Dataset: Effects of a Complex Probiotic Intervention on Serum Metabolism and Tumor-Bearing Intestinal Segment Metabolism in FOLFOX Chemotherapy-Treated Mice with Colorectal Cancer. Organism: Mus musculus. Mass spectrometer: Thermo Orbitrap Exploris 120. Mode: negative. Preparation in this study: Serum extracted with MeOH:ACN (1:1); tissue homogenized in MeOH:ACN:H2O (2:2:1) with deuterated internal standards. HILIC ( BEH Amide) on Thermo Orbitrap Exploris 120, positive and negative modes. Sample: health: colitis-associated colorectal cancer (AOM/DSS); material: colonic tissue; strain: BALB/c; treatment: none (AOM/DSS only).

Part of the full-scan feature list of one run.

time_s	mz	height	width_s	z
27	557.455	1.6e6	4	1
27	641.328	1.4e6	5	1
27	243.195	1.2e6	3	-
27	313.098	1.2e6	3	-
27	453.299	1.0e6	2	-
27	215.037	9.0e5	3	-
27	401.104	7.9e5	3	-
27	209.080	7.6e5	3	-
27	269.961	6.7e5	3	-
27	271.959	6.5e5	3	-
27	529.282	5.6e5	3	-
27	327.035	5.5e5	3	-
27	175.051	5.5e5	3	-
27	254.932	5.3e5	3	-
27	211.133	5.2e5	7	-
27	411.237	4.8e5	4	-
27	134.894	4.7e5	9	-
27	251.103	4.4e5	4	-
27	203.001	2.9e5	3	-
27	112.051	2.9e5	38	-
27	237.149	2.3e5	3	-
28	240.056	1.9e6	4	-
28	267.195	1.5e6	5	-
28	615.313	1.2e6	3	-
28	173.118	1.1e6	3	-
28	155.107	8.0e5	3	-
28	297.133	7.6e5	3	-
28	101.060	6.1e5	4	-
28	248.071	5.8e5	8	-
28	272.943	5.5e5	3	-
28	270.945	5.1e5	3	-
28	202.050	4.3e5	3	-
28	165.055	4.2e5	3	-
28	255.011	3.4e5	4	-
28	130.087	3.3e5	38	-
28	239.059	3.1e5	17	-
28	790.561	2.8e5	6	-
28	129.092	1.9e6	3	-
28	215.164	1.4e6	7	-
28	265.180	6.4e5	5	-
28	199.133	5.2e5	9	-
28	360.253	4.8e5	2	-
28	248.092	4.5e5	3	-
28	220.028	3.5e5	7	-
29	625.297	1.9e6	3	1
29	200.001	1.8e6	3	-
29	375.289	8.0e5	5	-
29	597.265	7.5e5	3	-
29	201.996	6.3e5	5	-
29	268.929	5.1e5	3	-
29	208.064	3.8e5	3	-
29	143.034	3.3e5	8	-
29	411.121	3.0e5	3	-
29	324.131	2.2e5	5	-
29	181.011	2.1e5	4	-
29	381.240	2.0e5	3	-
29	167.061	1.8e5	4	-
30	628.962	1.9e6	3	-
30	666.287	1.7e6	5	-
30	606.980	1.6e6	3	-
30	344.985	1.5e6	4	-
30	673.282	1.5e6	3	1
30	416.969	1.5e6	3	-
30	199.022	1.4e6	5	-
30	135.029	1.4e6	5	-
30	257.027	1.2e6	4	-
30	210.985	1.2e6	3	-
30	395.045	1.0e6	4	-
30	273.001	6.9e5	3	-
30	194.996	6.7e5	5	-
30	106.041	6.7e5	19	-
30	180.980	6.4e5	3	-
30	644.936	6.0e5	3	-
30	591.008	5.8e5	2	-
30	937.526	5.4e5	5	-
30	251.999	5.3e5	5	-
30	309.986	5.2e5	4	-
30	330.996	4.5e5	3	-
30	233.092	4.4e5	3	-
30	435.309	4.3e5	3	-
30	239.016	4.1e5	3	-
30	254.990	4.1e5	3	-
30	167.001	4.0e5	5	-
30	573.450	3.6e5	6	-
30	613.992	3.5e5	3	-
30	221.066	3.2e5	4	-
30	198.933	3.1e5	4	-
30	217.970	2.9e5	5	-
30	216.944	2.9e5	4	-
30	271.006	2.9e5	4	-
30	541.227	8.9e5	6	-
30	151.006	5.8e5	5	-
30	317.123	5.8e5	13	2
30	214.995	4.8e5	4	-
30	946.563	2.8e5	5	-
30	159.965	2.6e5	5	-
30	549.285	2.5e5	3	-
31	296.007	1.2e6	3	-
31	232.028	8.9e5	6	-
31	349.200	8.0e5	5	-
31	168.102	7.3e5	4	-
31	412.196	4.8e5	6	-
31	143.991	4.3e5	7	-
31	204.033	2.8e5	4	-
31	485.973	2.7e5	3	-
32	538.082	9.5e5	3	-
32	904.561	6.0e5	3	-
32	201.025	5.5e5	11	-
32	447.273	5.2e5	3	-
32	227.128	4.9e5	8	-
32	331.118	3.4e5	3	-
32	661.357	3.1e5	3	-
32	187.060	2.5e5	4	-
32	183.065	2.4e5	3	-
32	312.253	2.4e5	4	-
32	563.266	2.3e5	3	-
32	259.027	2.3e5	3	-
32	777.549	2.2e5	3	-
32	250.056	1.9e5	3	-
32	187.133	1.8e6	5	-
32	119.034	1.1e6	3	-
32	179.055	1.0e6	3	-
32	207.050	1.0e6	5	-
32	531.297	8.4e5	6	1
32	83.013	7.6e5	9	-
32	323.105	6.4e5	6	2
32	185.118	5.3e5	8	-
32	469.294	3.2e5	5	-
32	589.194	3.0e5	4	-
32	399.273	2.9e5	3	-
32	122.969	2.6e5	7	-
32	240.074	2.0e5	3	-
32	199.010	1.8e5	3	-
33	399.183	1.7e6	4	1
33	397.167	1.3e6	4	-
33	381.030	9.4e5	5	-
33	206.012	8.2e5	4	-
33	391.178	4.6e5	10	-
33	255.087	4.1e5	3	-
33	948.578	3.6e5	5	-
33	124.979	3.4e5	30	-
33	565.282	3.4e5	3	-
33	497.165	3.2e5	3	-
33	142.025	2.9e5	9	-
33	138.019	2.4e5	7	-
34	112.017	2.1e6	3	-
34	226.995	1.4e6	4	-
34	302.062	1.2e6	3	-
34	367.098	1.1e6	3	-
34	567.342	1.1e6	3	-
34	496.272	1.0e6	4	1
34	416.229	9.5e5	5	-
34	206.996	8.0e5	3	-
34	391.211	6.7e5	5	-
34	193.022	6.7e5	3	-
34	458.220	6.4e5	7	-
34	475.199	6.0e5	5	-
34	228.993	5.0e5	4	-
34	181.017	3.4e5	3	-
34	361.164	3.4e5	5	-
34	440.227	3.3e5	4	-
34	210.982	3.1e5	3	-
34	543.241	3.0e5	3	-
34	159.065	2.4e5	6	-
34	257.077	2.0e5	3	-
34	247.118	2.0e5	3	-
34	379.247	2.0e6	5	1
34	442.243	1.6e6	3	-
34	918.592	1.1e6	3	-
34	998.593	8.7e5	4	1
34	473.326	7.3e5	4	-
34	241.071	6.8e5	3	-
34	457.331	6.7e5	3	-
34	255.123	5.6e5	5	-
34	996.577	4.7e5	4	-
34	240.087	4.3e5	7	-
34	285.206	4.0e5	9	-
34	962.538	3.8e5	4	-
34	175.097	3.6e5	10	-
34	982.597	3.5e5	3	-
34	291.126	2.8e5	3	-
34	381.263	2.5e5	5	-
34	358.241	2.4e5	4	-
35	171.102	1.7e6	11	-
35	850.594	1.1e6	3	1
35	145.086	8.1e5	5	-
35	147.011	7.7e5	6	-
35	848.578	6.3e5	4	1
35	888.573	4.6e5	3	-
35	800.555	4.1e5	3	-
35	179.071	4.1e5	6	-
35	187.097	3.7e5	10	-
35	151.039	3.5e5	3	-
35	917.580	3.5e5	7	-
35	161.027	3.4e5	3	-
35	472.313	3.3e5	3	-
35	964.554	3.2e5	7	-
35	209.118	3.1e5	3	-
35	406.192	3.1e5	5	-
35	480.279	2.6e5	9	-
